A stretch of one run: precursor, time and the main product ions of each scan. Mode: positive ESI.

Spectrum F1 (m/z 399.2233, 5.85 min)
112.985 20
137.135 20
245.161 25
274.160 21
319.187 25
336.325 23
337.325 23
338.338 100
338.371 20
339.339 40
357.212 21
382.365 20
396.347 56
396.374 26

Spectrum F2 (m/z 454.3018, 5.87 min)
109.012 35
112.985 36
113.124 38
130.087 31
153.910 37
173.018 36
184.069 41
193.858 30
280.298 87
282.285 34
313.269 100
313.694 38
335.171 31
337.200 37

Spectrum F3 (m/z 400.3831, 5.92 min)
102.084 44
107.079 78
148.094 40
154.934 70
158.999 55
308.103 47
336.320 85
337.206 41
337.329 55
338.337 97
340.348 86
380.340 63
398.362 77
400.378 100

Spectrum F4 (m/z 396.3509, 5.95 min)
104.102 52
120.004 61
124.991 48
135.072 52
135.104 51
136.928 53
147.115 62
149.122 50
163.143 56
192.962 49
243.084 57
322.312 71
336.327 92
380.351 100

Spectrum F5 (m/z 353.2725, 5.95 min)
106.081 100
107.077 55
165.994 64
198.958 54
208.798 60
212.196 54
242.210 57
268.302 52
274.889 58
308.260 64
310.310 62
335.149 81
336.325 52
338.338 97

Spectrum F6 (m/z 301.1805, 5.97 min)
109.091 53
121.019 49
124.989 82
126.999 54
136.925 62
139.027 67
148.041 49
159.107 50
184.064 100
206.948 60
210.965 49
228.976 64
234.098 56
265.014 51

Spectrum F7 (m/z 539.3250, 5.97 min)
104.099 22
105.101 7
120.074 7
146.973 16
184.067 21
273.340 8
301.213 7
311.260 7
337.270 8
359.868 7
412.243 7
412.906 7
445.272 7
483.245 100

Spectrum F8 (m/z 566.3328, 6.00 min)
104.101 14
146.975 42
184.069 100
185.072 13
246.002 8
367.227 9
383.251 17
384.247 12
396.382 9
476.216 11
507.247 36
508.253 14
509.255 11
563.478 9

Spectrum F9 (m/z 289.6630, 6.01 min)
112.982 35
136.924 32
149.122 31
158.036 45
162.937 32
172.951 22
178.047 24
181.018 32
184.068 100
238.973 23
240.097 60
249.178 35
281.002 24
281.152 23

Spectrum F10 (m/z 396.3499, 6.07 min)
102.978 52
104.995 100
121.065 52
133.028 65
161.128 61
162.001 55
175.107 55
237.054 59
296.289 54
303.066 62
338.344 59
357.156 64
391.265 55
394.116 57

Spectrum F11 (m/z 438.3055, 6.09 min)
66.916 13
125.053 13
128.946 11
154.999 15
196.008 11
215.176 12
223.140 10
229.012 10
266.280 100
267.282 21
278.276 11
284.286 14
319.180 11
331.162 12

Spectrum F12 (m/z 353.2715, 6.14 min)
106.081 75
109.098 50
130.053 55
133.091 53
139.024 67
142.122 60
179.972 55
183.006 55
210.963 52
245.102 65
263.239 62
331.202 50
334.232 59
338.342 100

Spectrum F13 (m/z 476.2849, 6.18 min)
120.960 14
124.993 19
184.070 24
194.998 38
308.283 21
313.269 31
331.205 18
339.287 75
353.263 24
415.218 21
416.220 19
433.229 100
433.313 15
434.232 33

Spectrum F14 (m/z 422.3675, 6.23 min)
118.910 41
130.026 52
182.159 49
192.951 46
210.965 43
240.026 46
257.122 44
270.269 45
323.044 41
331.216 44
345.195 42
419.272 100
419.746 48
420.280 59

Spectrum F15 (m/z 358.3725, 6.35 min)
50.013 32
106.081 47
107.075 35
121.095 38
135.114 63
181.982 34
190.947 33
211.113 37
219.002 38
247.237 34
340.356 100
341.357 51
342.371 52
356.349 72

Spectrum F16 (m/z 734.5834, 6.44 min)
84.082 7
184.068 100
226.949 6
357.144 9
378.269 9
379.276 22
380.230 6
397.036 7
399.213 8
401.258 13
403.217 7
504.319 6
694.330 6
732.270 7

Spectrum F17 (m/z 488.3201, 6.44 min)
155.003 31
163.066 33
176.987 61
203.048 32
217.198 32
313.226 31
320.337 63
339.116 31
343.310 34
371.237 34
421.268 34
445.267 100
446.266 41
448.182 34

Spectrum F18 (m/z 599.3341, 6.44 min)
104.099 34
108.080 34
173.021 28
184.070 41
216.984 31
265.247 36
266.171 30
335.075 59
339.287 100
421.231 28
468.692 29
512.366 38
596.385 28
597.386 28

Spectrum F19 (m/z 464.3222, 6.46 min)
109.095 10
142.019 17
155.004 17
292.296 100
293.297 17
294.311 79
295.319 10
310.305 19
312.320 19
390.269 9
391.276 7
431.824 6
446.299 7
448.319 10

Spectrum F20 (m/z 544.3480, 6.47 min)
104.099 34
105.103 20
120.959 23
133.081 22
184.069 100
207.991 24
318.210 20
340.302 21
344.058 21
366.149 24
398.195 21
459.243 27
485.262 49
495.387 22

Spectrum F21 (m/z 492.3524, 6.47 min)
127.062 41
184.064 35
193.980 37
318.317 62
319.315 35
320.330 96
331.212 43
337.338 36
338.337 35
340.356 35
353.292 100
427.305 40
446.269 62
490.448 39

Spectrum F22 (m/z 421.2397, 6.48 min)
146.977 26
168.986 23
171.123 23
179.103 25
321.137 35
326.965 25
328.254 26
331.188 25
363.285 27
365.142 27
383.022 31
387.152 29
419.172 27
419.277 100

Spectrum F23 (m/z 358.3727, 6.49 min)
104.064 30
106.080 100
119.871 29
124.112 33
135.111 51
147.117 29
184.063 40
191.175 29
196.962 29
224.936 31
297.331 32
340.351 97
345.233 36
356.352 38

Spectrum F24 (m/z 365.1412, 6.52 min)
102.086 35
104.993 100
147.074 30
179.018 29
194.957 31
199.818 41
208.088 33
215.141 31
271.098 31
331.209 37
331.245 32
335.164 32
337.196 66
365.139 30

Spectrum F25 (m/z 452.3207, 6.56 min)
104.100 27
136.008 23
155.003 26
172.049 25
178.965 23
229.058 24
274.094 24
275.971 26
277.139 24
280.296 100
281.295 27
297.279 24
298.306 62
440.345 24

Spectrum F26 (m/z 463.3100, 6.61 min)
98.085 10
107.960 9
157.193 8
166.083 9
184.067 8
185.071 10
287.023 8
292.294 19
294.311 100
310.319 9
312.323 33
317.951 9
343.186 8
345.213 8

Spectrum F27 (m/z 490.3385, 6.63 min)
155.007 35
166.076 20
176.988 26
218.916 21
303.676 23
318.311 100
319.315 25
320.327 43
338.345 43
353.301 48
417.300 21
418.276 21
448.288 19
472.356 25

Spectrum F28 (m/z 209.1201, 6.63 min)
97.983 36
109.075 49
111.072 53
112.989 34
121.035 45
121.059 30
130.993 100
133.056 32
145.009 15
149.001 14
149.018 23
153.121 43
164.980 45
172.095 47

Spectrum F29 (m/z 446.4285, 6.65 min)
145.961 38
154.941 44
167.105 33
187.033 37
211.961 35
286.178 37
288.076 37
299.093 34
321.199 33
354.319 33
384.379 92
385.384 100
386.417 33
386.788 39

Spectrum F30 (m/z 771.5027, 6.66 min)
159.084 20
161.116 25
184.070 65
247.049 22
399.216 100
400.223 28
401.222 34
413.259 29
419.179 33
421.076 22
637.454 19
695.799 20
761.890 23
769.677 30

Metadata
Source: Homo sapiens
Mass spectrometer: maXis
Extract: ethyl acetate then methanol
Clinical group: cystic fibrosis
Material: sputum
Data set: Old Sputum Longitudinal
Keywords: CF sputum
